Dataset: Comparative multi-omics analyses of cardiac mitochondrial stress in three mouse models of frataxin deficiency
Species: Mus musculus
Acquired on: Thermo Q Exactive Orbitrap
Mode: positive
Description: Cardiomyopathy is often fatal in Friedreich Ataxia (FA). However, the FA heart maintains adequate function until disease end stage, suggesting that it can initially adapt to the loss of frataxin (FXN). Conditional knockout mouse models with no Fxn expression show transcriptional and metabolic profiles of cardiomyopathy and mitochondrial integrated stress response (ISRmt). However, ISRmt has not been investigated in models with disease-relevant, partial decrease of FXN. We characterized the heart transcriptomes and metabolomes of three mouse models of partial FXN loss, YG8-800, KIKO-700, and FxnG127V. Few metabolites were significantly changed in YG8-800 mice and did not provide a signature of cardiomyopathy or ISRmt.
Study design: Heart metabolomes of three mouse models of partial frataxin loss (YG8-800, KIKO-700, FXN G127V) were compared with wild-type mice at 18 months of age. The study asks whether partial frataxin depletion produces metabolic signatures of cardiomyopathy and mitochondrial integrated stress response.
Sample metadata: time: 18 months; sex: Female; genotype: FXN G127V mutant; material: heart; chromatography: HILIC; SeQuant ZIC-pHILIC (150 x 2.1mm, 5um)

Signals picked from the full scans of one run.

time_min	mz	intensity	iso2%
9.17	146.165	9.2e5	-
9.17	195.032	5.5e5	-
9.19	170.093	2.6e6	2
9.19	86.096	8.6e5	-
9.23	204.098	8.8e5	-
9.28	175.108	4.7e5	-
9.34	194.103	8.7e5	-
9.38	284.134	7.6e5	-
9.42	176.128	2.4e7	1
9.42	126.103	2.9e6	-
9.45	83.060	3.5e6	-
9.45	81.045	1.2e6	-
9.45	127.050	4.5e5	-
9.53	252.144	6.1e5	-
9.57	106.086	2.1e6	-
9.62	166.053	1.7e6	4
9.64	262.129	6.1e6	-
9.64	197.059	6.3e5	4
9.66	132.077	3.5e6	-
9.70	132.066	1.2e6	-
9.70	786.165	5.4e5	9
9.72	276.192	4.7e5	-
9.75	350.102	7.5e5	-
9.77	280.092	2.4e6	-
9.79	542.232	4.2e5	-
9.83	132.067	5.5e6	-
9.83	123.055	2.2e6	-
9.83	651.319	6.2e5	-
9.85	258.110	4.6e7	1
9.85	389.180	5.7e6	-
9.87	83.060	5.0e6	-
9.89	133.074	8.0e6	-
9.89	154.059	3.8e6	-
9.89	132.092	8.0e5	-
9.89	520.250	6.8e5	-
9.91	136.048	1.1e6	-
9.91	390.184	6.4e5	-
9.93	81.045	1.4e6	-
9.95	132.077	8.7e8	-
9.95	656.355	1.6e6	3
9.95	120.065	1.2e6	-
9.95	918.495	6.0e5	-
9.95	271.071	5.1e5	-
9.95	72.055	4.6e5	-
9.97	263.146	1.2e8	1
9.97	525.286	1.2e7	3
9.97	264.143	2.1e6	-
9.97	787.425	1.2e6	11
9.97	394.216	1.2e6	-
9.97	253.061	5.5e5	-
9.97	115.050	5.4e5	-
9.99	852.960	5.1e5	-
10.01	132.081	4.7e6	-
10.01	133.082	1.5e6	-
10.01	132.086	8.5e5	-
10.03	132.085	1.6e6	-
10.03	87.079	4.3e5	-
10.05	132.061	8.4e5	-
10.05	132.109	4.3e5	-
10.07	90.055	2.2e7	-
10.07	231.099	6.1e5	-
10.09	156.077	1.2e7	-
10.11	114.066	7.7e7	-
10.11	90.055	2.6e7	-
10.11	136.062	2.0e6	-
10.11	115.063	7.7e5	-
10.13	102.055	9.0e5	-
10.13	416.198	6.7e5	-
10.13	74.060	6.2e5	-
10.15	120.066	1.4e7	-
10.15	285.128	1.2e6	-
10.15	114.062	4.7e5	-
10.17	262.129	3.7e7	1
10.17	90.055	2.9e7	1
10.17	230.096	6.6e6	-
10.17	361.165	2.2e6	-
10.17	186.106	1.7e6	-
10.17	245.107	5.9e5	-
10.17	343.165	4.7e5	-
10.19	131.082	9.3e5	-
10.23	115.070	2.4e6	-
10.23	178.059	9.9e5	-
10.23	252.078	5.9e5	-
10.25	247.058	2.2e6	2
10.25	269.040	6.8e5	-
10.25	132.101	4.8e5	-
10.27	156.077	2.4e7	1
10.27	110.071	4.9e5	-
10.29	146.092	4.8e6	-
10.29	247.167	4.9e5	-
10.31	118.086	1.8e6	-
10.31	215.070	5.7e5	-
10.33	248.113	2.0e7	1
10.33	167.049	1.0e7	-
10.33	110.027	3.5e6	7
10.33	108.011	4.2e5	-
10.37	235.042	4.3e5	-
10.39	148.004	1.1e6	-
10.41	84.044	1.3e6	-
10.41	246.022	5.0e5	-
